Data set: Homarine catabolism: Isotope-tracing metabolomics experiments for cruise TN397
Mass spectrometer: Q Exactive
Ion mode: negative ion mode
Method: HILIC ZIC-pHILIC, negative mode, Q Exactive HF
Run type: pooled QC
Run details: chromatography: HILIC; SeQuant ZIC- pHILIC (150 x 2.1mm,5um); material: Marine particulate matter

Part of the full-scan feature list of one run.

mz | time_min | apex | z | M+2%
78.931 | 7.97 | 9.4e4 | - | -
80.903 | 7.98 | 1.1e5 | - | -
78.905 | 7.98 | 9.3e4 | - | -
101.023 | 7.98 | 8.5e4 | - | -
133.059 | 7.98 | 6.4e4 | - | -
102.055 | 8.00 | 2.5e5 | - | -
61.036 | 8.00 | 1.5e5 | - | -
156.997 | 8.00 | 1.5e5 | - | -
88.039 | 8.00 | 5.7e4 | - | -
249.178 | 8.01 | 6.0e4 | - | -
87.044 | 8.03 | 4.1e5 | - | -
122.035 | 8.03 | 2.2e5 | - | -
161.046 | 8.03 | 8.4e4 | - | -
78.955 | 8.03 | 8.2e4 | - | -
78.966 | 8.03 | 7.9e4 | - | -
79.956 | 8.03 | 6.3e4 | - | -
61.115 | 8.04 | 3.1e5 | - | -
80.877 | 8.04 | 2.7e5 | - | -
152.995 | 8.04 | 2.5e5 | - | -
78.881 | 8.04 | 2.2e5 | - | -
213.073 | 8.04 | 1.3e5 | - | -
80.955 | 8.04 | 1.2e5 | - | -
87.019 | 8.04 | 8.5e4 | - | -
248.766 | 8.04 | 8.3e4 | - | -
101.034 | 8.04 | 6.0e4 | - | -
80.953 | 8.06 | 1.9e5 | - | -
72.008 | 8.06 | 8.9e4 | - | -
267.074 | 8.07 | 3.5e5 | - | -
78.954 | 8.07 | 1.6e5 | - | -
208.110 | 8.10 | 6.5e4 | - | -
266.090 | 8.12 | 1.3e5 | - | -
73.016 | 8.13 | 7.4e4 | - | -
117.018 | 8.13 | 6.2e4 | - | -
61.004 | 8.15 | 8.4e4 | - | -
255.882 | 8.16 | 7.7e4 | - | -
63.999 | 8.18 | 9.4e4 | - | -
104.024 | 8.18 | 6.9e4 | - | -
218.896 | 8.18 | 5.9e4 | - | -
256.879 | 8.18 | 5.7e4 | - | -
158.007 | 8.19 | 2.4e5 | - | -
284.268 | 8.19 | 7.0e4 | - | -
292.005 | 8.21 | 7.8e4 | - | -
211.912 | 8.21 | 6.2e4 | - | -
248.766 | 8.23 | 7.4e4 | - | -
94.931 | 8.23 | 5.9e4 | - | -
249.178 | 8.23 | 4.9e4 | - | -
96.984 | 8.24 | 1.5e5 | - | -
188.093 | 8.24 | 4.4e4 | - | -
96.976 | 8.26 | 4.5e5 | - | -
330.861 | 8.26 | 6.3e4 | - | -
214.081 | 8.27 | 1.3e5 | - | -
116.927 | 8.29 | 7.6e4 | - | -
332.860 | 8.29 | 6.8e4 | - | -
87.019 | 8.29 | 5.9e4 | - | -
105.018 | 8.29 | 5.6e4 | - | -
119.060 | 8.30 | 6.1e4 | - | -
92.032 | 8.32 | 4.8e4 | - | -
94.913 | 8.32 | 4.6e4 | - | -
165.077 | 8.33 | 6.2e4 | - | -
94.040 | 8.33 | 6.0e4 | - | -
117.091 | 8.33 | 5.7e4 | - | -
68.024 | 8.33 | 5.0e4 | - | -
127.050 | 8.33 | 4.6e4 | - | -
66.008 | 8.35 | 2.3e5 | - | -
160.062 | 8.35 | 6.5e4 | - | -
112.039 | 8.35 | 4.6e4 | - | -
191.057 | 8.35 | 4.4e4 | - | -
150.030 | 8.37 | 5.5e4 | - | -
154.086 | 8.38 | 4.2e4 | - | -
88.003 | 8.40 | 8.5e4 | - | -
102.055 | 8.43 | 1.6e5 | - | -
61.027 | 8.43 | 1.0e5 | - | -
123.019 | 8.43 | 6.5e4 | - | -
253.883 | 8.43 | 6.1e4 | - | -
129.030 | 8.43 | 4.7e4 | - | -
176.904 | 8.44 | 1.0e5 | - | -
215.009 | 8.44 | 4.1e4 | - | -
61.017 | 8.46 | 3.0e5 | - | -
141.001 | 8.46 | 6.9e4 | - | -
256.879 | 8.46 | 4.0e4 | - | -
84.027 | 8.49 | 4.9e4 | - | -
122.035 | 8.50 | 2.1e5 | - | -
146.045 | 8.50 | 6.5e4 | - | -
164.046 | 8.50 | 5.2e4 | - | -
136.039 | 8.52 | 9.1e4 | - | -
135.970 | 8.52 | 8.5e4 | - | -
183.951 | 8.52 | 4.7e4 | - | -
100.003 | 8.53 | 6.3e4 | - | -
61.037 | 8.53 | 6.2e4 | - | -
136.990 | 8.53 | 4.2e4 | - | -
232.950 | 8.55 | 4.9e4 | - | -
239.140 | 8.55 | 4.1e4 | - | -
115.029 | 8.55 | 4.0e4 | - | -
124.990 | 8.56 | 1.7e5 | - | -
136.876 | 8.56 | 7.5e4 | - | -
214.081 | 8.56 | 7.4e4 | - | -
156.997 | 8.56 | 6.2e4 | - | -
112.014 | 8.56 | 5.7e4 | - | -
61.010 | 8.56 | 4.7e4 | - | -
73.016 | 8.58 | 5.2e4 | - | -
123.067 | 8.63 | 6.3e4 | - | -
150.030 | 8.63 | 4.6e4 | - | -
61.998 | 8.64 | 9.8e4 | - | -
136.891 | 8.67 | 1.3e5 | - | -
115.039 | 8.67 | 7.5e4 | - | -
61.027 | 8.69 | 9.2e4 | - | -
134.864 | 8.70 | 5.6e4 | - | -
187.097 | 8.70 | 4.1e4 | - | -
134.894 | 8.72 | 3.8e5 | - | -
61.001 | 8.72 | 1.4e5 | - | -
149.046 | 8.72 | 1.4e5 | - | -
173.046 | 8.72 | 8.1e4 | - | -
119.060 | 8.72 | 6.9e4 | - | -
169.833 | 8.72 | 6.8e4 | - | -
92.032 | 8.72 | 4.7e4 | - | -
129.030 | 8.72 | 4.6e4 | - | -
117.020 | 8.72 | 4.0e4 | - | -
132.019 | 8.72 | 4.0e4 | - | -
180.052 | 8.73 | 2.6e5 | - | -
76.987 | 8.73 | 2.3e5 | - | -
144.056 | 8.73 | 1.4e5 | - | -
152.046 | 8.73 | 9.1e4 | - | -
73.016 | 8.73 | 6.5e4 | - | -
188.093 | 8.73 | 5.0e4 | - | -
167.012 | 8.75 | 1.4e5 | - | -
202.073 | 8.75 | 9.6e4 | - | -
137.046 | 8.75 | 5.4e4 | - | -
96.921 | 8.75 | 4.6e4 | - | -
204.088 | 8.75 | 4.0e4 | - | -
184.062 | 8.76 | 8.4e4 | - | -
182.929 | 8.76 | 7.8e4 | - | -
157.907 | 8.78 | 1.7e5 | - | -
178.036 | 8.78 | 9.8e4 | - | -
211.931 | 8.78 | 5.1e4 | - | -
216.029 | 8.78 | 4.9e4 | - | -
284.268 | 8.78 | 4.6e4 | - | -
278.055 | 8.78 | 4.5e4 | - | -
159.905 | 8.78 | 4.2e4 | - | -
238.127 | 8.78 | 4.0e4 | - | -
167.836 | 8.79 | 6.3e4 | - | -
164.046 | 8.79 | 5.7e4 | - | -
131.035 | 8.81 | 4.9e5 | - | -
121.051 | 8.81 | 4.6e5 | - | -
136.051 | 8.81 | 4.1e5 | - | -
92.927 | 8.81 | 3.6e5 | - | -
122.035 | 8.81 | 3.5e5 | - | -
171.067 | 8.81 | 3.3e5 | - | -
124.051 | 8.81 | 3.0e5 | - | -
159.067 | 8.81 | 2.9e5 | - | -
66.008 | 8.81 | 2.3e5 | - | -
65.997 | 8.81 | 2.2e5 | - | -
175.061 | 8.81 | 2.0e5 | - | -
177.077 | 8.81 | 1.7e5 | - | -
89.013 | 8.81 | 1.6e5 | - | -
161.046 | 8.81 | 1.3e5 | - | -
198.078 | 8.81 | 1.2e5 | - | -
172.028 | 8.81 | 1.1e5 | - | -
161.082 | 8.81 | 1.0e5 | - | -
133.040 | 8.81 | 9.7e4 | - | -
160.051 | 8.81 | 9.5e4 | - | -
135.055 | 8.81 | 9.1e4 | - | -
133.059 | 8.81 | 8.7e4 | - | -
160.062 | 8.81 | 8.6e4 | - | -
123.019 | 8.81 | 8.1e4 | - | -
140.046 | 8.81 | 7.9e4 | - | -
165.077 | 8.81 | 7.6e4 | - | -
148.062 | 8.81 | 7.4e4 | - | -
200.094 | 8.81 | 7.1e4 | - | -
150.030 | 8.81 | 6.9e4 | - | -
201.078 | 8.81 | 6.9e4 | - | -
225.089 | 8.81 | 6.8e4 | - | -
185.082 | 8.81 | 6.5e4 | - | -
147.030 | 8.81 | 6.0e4 | - | -
210.078 | 8.81 | 5.9e4 | - | -
188.057 | 8.81 | 5.8e4 | - | -
183.067 | 8.81 | 5.8e4 | - | -
108.038 | 8.81 | 5.7e4 | - | -
156.056 | 8.81 | 5.7e4 | - | -
94.003 | 8.81 | 5.6e4 | - | -
242.078 | 8.81 | 5.3e4 | - | -
126.030 | 8.81 | 5.2e4 | - | -
169.051 | 8.81 | 5.1e4 | - | -
155.035 | 8.81 | 5.1e4 | - | -
191.057 | 8.81 | 5.0e4 | - | -
174.067 | 8.81 | 4.9e4 | - | -
166.061 | 8.81 | 4.9e4 | - | -
151.062 | 8.81 | 4.6e4 | - | -
193.073 | 8.81 | 4.3e4 | - | -
228.089 | 8.81 | 4.1e4 | - | -
256.059 | 8.82 | 9.2e4 | - | -
79.956 | 8.82 | 4.2e4 | - | -
84.019 | 8.84 | 1.4e5 | - | -
179.057 | 8.84 | 6.9e4 | - | -
127.050 | 8.84 | 5.5e4 | - | -
139.937 | 8.84 | 5.4e4 | - | -
186.043 | 8.84 | 4.1e4 | - | -
129.055 | 8.84 | 4.0e4 | - | -
244.083 | 8.85 | 4.5e5 | - | -
146.035 | 8.85 | 6.9e4 | - | -
190.073 | 8.85 | 5.9e4 | - | -
